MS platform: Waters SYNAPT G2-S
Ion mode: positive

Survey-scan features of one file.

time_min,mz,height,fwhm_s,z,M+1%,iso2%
0.14,146.0713,3.6e2,6,-,-,-
0.14,192.0545,3.0e2,10,-,-,-
0.16,135.0784,3.6e2,7,-,-,-
0.17,349.1816,6.8e2,6,-,-,-
0.21,163.0754,4.5e2,7,-,-,-
0.21,229.1185,4.0e2,6,-,-,-
0.21,381.1789,3.8e2,6,-,-,-
0.23,365.1343,4.3e2,9,-,-,-
0.23,138.9514,3.5e2,9,-,-,-
0.23,552.5064,3.3e2,10,-,-,-
0.26,305.1560,6.9e2,11,-,-,-
0.29,209.9806,1.2e3,7,-,-,-
0.31,181.9858,5.2e3,7,-,-,-
0.31,147.0309,4.4e3,8,-,-,-
0.31,140.9597,4.1e3,8,-,-,-
0.31,149.0132,1.0e3,4,-,-,-
0.31,132.0036,7.9e2,4,-,-,-
0.31,571.2698,7.4e2,4,-,-,-
0.33,214.9169,9.4e3,7,-,-,-
0.33,158.0964,8.6e3,6,-,-,-
0.33,106.0044,7.9e3,8,-,-,-
0.33,104.0089,7.8e3,10,-,-,-
0.33,229.1405,6.4e3,9,-,-,-
0.33,307.0960,5.5e3,6,-,-,-
0.33,194.9353,4.2e3,8,-,-,-
0.33,550.3414,4.1e3,6,1,42,-
0.33,489.2896,3.8e3,6,-,-,-
0.33,445.2634,3.7e3,6,-,-,-
0.33,594.3678,3.4e3,6,1,56,-
0.33,533.3156,3.4e3,6,-,-,-
0.33,506.3160,3.0e3,6,1,37,-
0.33,219.0479,2.8e3,7,-,-,-
0.33,401.2365,2.6e3,9,-,-,-
0.33,638.3931,2.5e3,6,1,50,-
0.33,399.1217,2.3e3,7,-,-,-
0.33,577.3394,2.2e3,9,-,-,-
0.33,244.9173,1.9e3,7,-,-,-
0.33,229.8929,1.6e3,8,-,-,-
0.33,198.9397,1.5e3,4,-,-,-
0.33,168.9543,1.4e3,6,-,-,-
0.33,682.4199,1.3e3,6,-,-,-
0.33,427.1159,1.3e3,5,-,-,-
0.33,252.9075,1.2e3,5,-,-,-
0.33,103.9559,1.1e3,6,-,-,-
0.33,379.1923,9.3e2,6,-,-,-
0.36,316.9289,2.1e4,6,1,14,60
0.36,230.8895,1.1e4,6,-,-,-
0.36,246.8618,7.3e3,6,-,-,-
0.36,473.2637,4.3e3,6,1,48,-
0.36,186.8997,3.5e3,6,-,-,-
0.36,192.9398,2.8e3,8,-,-,-
0.36,156.8894,2.7e3,6,-,-,-
0.36,262.8614,2.3e3,7,-,-,-
0.36,208.9117,2.1e3,6,-,-,-
0.36,240.8834,2.0e3,7,-,-,-
0.36,245.8655,1.9e3,4,-,-,-
0.36,145.0354,1.9e3,13,-,-,-
0.36,210.9079,1.8e3,5,-,-,-
0.36,467.2446,1.8e3,9,-,-,-
0.36,141.9587,1.8e3,10,-,-,-
0.36,278.8333,1.7e3,5,-,-,-
0.36,383.1275,1.6e3,7,-,-,-
0.36,340.2350,1.5e3,7,-,-,-
0.36,462.2893,1.5e3,5,-,-,-
0.36,218.8672,1.4e3,5,-,-,-
0.36,320.9231,1.4e3,6,-,-,-
0.36,282.9045,1.2e3,8,-,-,-
0.36,476.3027,1.1e3,11,-,-,-
0.36,124.0153,9.5e2,6,-,-,-
0.38,167.9935,2.9e4,7,1,10,10
0.38,243.1486,2.9e4,6,1,18,-
0.38,217.1332,2.2e4,7,1,17,-
0.38,288.2891,2.1e4,7,1,19,-
0.38,275.1747,1.8e4,7,1,19,-
0.38,308.2939,1.8e4,7,1,21,-
0.38,149.0232,1.7e4,7,1,10,-
0.38,284.2942,1.6e4,8,1,24,-
0.38,415.2105,1.6e4,7,1,26,-
0.38,181.1010,1.5e4,7,1,16,-
0.38,281.1618,1.5e4,7,1,21,23
0.38,310.3097,1.1e4,8,1,22,-
0.38,316.3202,9.8e3,7,1,23,-
0.38,300.9915,9.8e3,7,1,21,14
0.38,570.9286,8.6e3,7,1,32,76
0.38,244.2628,8.6e3,7,-,-,-
0.38,372.2423,7.6e3,7,1,28,-
0.38,119.0857,7.4e3,7,-,-,-
0.38,332.9636,6.0e3,7,-,-,-
0.38,273.1591,5.3e3,6,-,-,-
0.38,261.1592,5.2e3,7,-,-,-
0.38,297.1569,5.1e3,7,-,-,-
0.38,257.1645,5.1e3,7,-,-,-
0.38,165.0699,4.7e3,7,-,-,-
0.38,179.0635,4.5e3,7,-,-,-
0.38,233.1280,4.2e3,7,-,-,-
0.38,272.2945,4.2e3,7,-,-,-
0.38,324.2426,4.1e3,6,-,-,-
0.38,166.0772,3.9e3,7,-,-,-
0.38,339.2312,3.9e3,7,-,-,-
0.38,241.1328,3.7e3,6,-,-,-
0.38,251.9501,3.2e3,4,-,-,-
0.38,460.2687,3.1e3,5,-,-,-
0.38,358.2266,3.1e3,7,-,-,-
0.38,721.5055,3.1e3,6,-,-,-
0.38,191.9409,2.9e3,10,-,-,-
0.38,279.2313,2.8e3,8,-,-,-
0.38,194.9518,2.7e3,6,-,-,-
0.38,722.5042,2.4e3,7,-,-,-
0.38,88.0217,2.4e3,7,-,-,-
0.38,265.1307,2.4e3,5,-,-,-
0.38,400.2330,2.3e3,6,-,-,-
0.38,221.9127,2.3e3,4,-,-,-
0.38,121.0284,2.2e3,8,-,-,-
0.38,319.1935,2.2e3,9,-,-,-
0.38,489.2077,2.2e3,16,-,-,-
0.38,358.9789,2.2e3,7,-,-,-
0.38,139.0500,2.2e3,4,-,-,-
0.38,511.2712,2.2e3,9,1,41,-
0.38,273.1950,2.2e3,7,-,-,-
0.38,139.9879,2.1e3,9,-,-,-
0.38,409.3087,2.1e3,9,-,-,-
0.38,499.3153,2.1e3,13,-,-,-
0.38,121.1013,2.0e3,8,-,-,-
0.38,212.1180,2.0e3,6,-,-,-
0.38,271.0017,2.0e3,5,-,-,-
0.38,804.4862,1.9e3,8,1,62,-
0.38,234.0041,1.9e3,6,-,-,-
0.38,105.0700,1.9e3,10,-,-,-
0.38,237.0509,1.8e3,6,-,-,-
0.38,892.5391,1.8e3,6,-,-,-
0.38,468.3836,1.8e3,7,-,-,-
0.38,571.4273,1.7e3,8,-,-,-
0.38,266.1287,1.7e3,5,-,-,-
0.38,659.4774,1.7e3,8,-,-,-
0.38,327.2021,1.6e3,8,-,-,-
0.38,615.4527,1.6e3,9,-,-,-
0.38,137.9876,1.6e3,9,-,-,-
0.38,265.2528,1.6e3,13,-,-,-
0.38,277.2154,1.6e3,8,-,-,-
0.38,590.4249,1.5e3,8,-,-,-
0.38,637.4671,1.5e3,8,-,-,-
0.38,257.1274,1.5e3,6,-,-,-
0.38,443.2664,1.5e3,8,-,-,-
0.38,565.3524,1.5e3,9,-,-,-
0.38,521.3262,1.4e3,9,-,-,-
0.38,700.4230,1.4e3,5,-,-,-
0.38,936.5644,1.4e3,7,-,-,-
0.38,152.1434,1.4e3,4,-,-,-
0.38,599.3220,1.3e3,7,-,-,-
0.38,297.9216,1.3e3,5,-,-,-
0.38,744.4485,1.3e3,6,-,-,-
0.38,133.1010,1.3e3,9,-,-,-
0.38,703.5051,1.3e3,14,-,-,-
0.38,153.0685,1.3e3,5,-,-,-
0.38,342.2380,1.3e3,4,-,-,-
0.38,377.2647,1.3e3,5,-,-,-
0.38,788.4774,1.3e3,8,-,-,-
0.38,333.1498,1.2e3,4,-,-,-
0.38,261.2207,1.2e3,5,-,-,-
0.38,543.3392,1.2e3,5,-,-,-
0.38,593.4391,1.2e3,7,-,-,-
0.38,360.9766,1.2e3,6,-,-,-
0.38,165.9786,1.2e3,4,-,-,-
0.38,117.1024,1.1e3,4,-,-,-
0.38,908.5468,1.1e3,7,-,-,-
0.38,250.1779,1.1e3,14,-,-,-
0.38,133.0860,1.1e3,10,-,-,-
0.38,225.1101,1.1e3,6,-,-,-
0.38,402.3569,1.0e3,10,-,-,-
0.38,876.5272,9.9e2,5,-,-,-
0.38,336.2884,9.8e2,6,-,-,-
0.38,368.4245,9.7e2,5,-,-,-
0.38,370.2690,9.2e2,6,-,-,-
0.40,259.1801,1.8e5,7,1,17,2
0.40,245.1645,5.0e4,7,1,16,-
0.40,312.3253,2.6e4,8,1,23,-
0.40,453.1662,2.3e4,8,1,28,14
0.40,437.1922,1.8e4,8,1,29,15
0.40,315.0749,1.8e4,7,1,19,-
0.40,123.0553,1.8e4,7,1,9,-
0.40,113.9636,1.6e4,8,1,7,8
0.40,341.3042,1.4e4,8,1,22,-
0.40,313.2730,8.4e3,8,1,23,-
0.40,822.4790,7.2e3,12,1,62,24
0.40,231.1488,6.3e3,7,-,-,-
0.40,81.0700,6.2e3,7,-,-,-
0.40,72.9372,5.3e3,8,-,-,-
0.40,267.1462,5.1e3,7,-,-,-
0.40,95.0856,5.0e3,7,-,-,-
0.40,97.9689,4.6e3,7,-,-,-
0.40,262.9387,4.5e3,4,-,-,-
0.40,335.1662,4.5e3,6,-,-,-
0.40,281.1252,4.4e3,7,-,-,-
0.40,98.9614,4.1e3,8,-,-,-
0.40,311.1663,4.0e3,7,-,-,-
0.40,291.1259,3.7e3,7,-,-,-
0.40,339.1968,3.5e3,7,-,-,-
0.40,401.3397,3.5e3,8,1,36,-
0.40,380.2236,3.5e3,7,1,32,-
0.40,122.9643,3.3e3,8,-,-,-
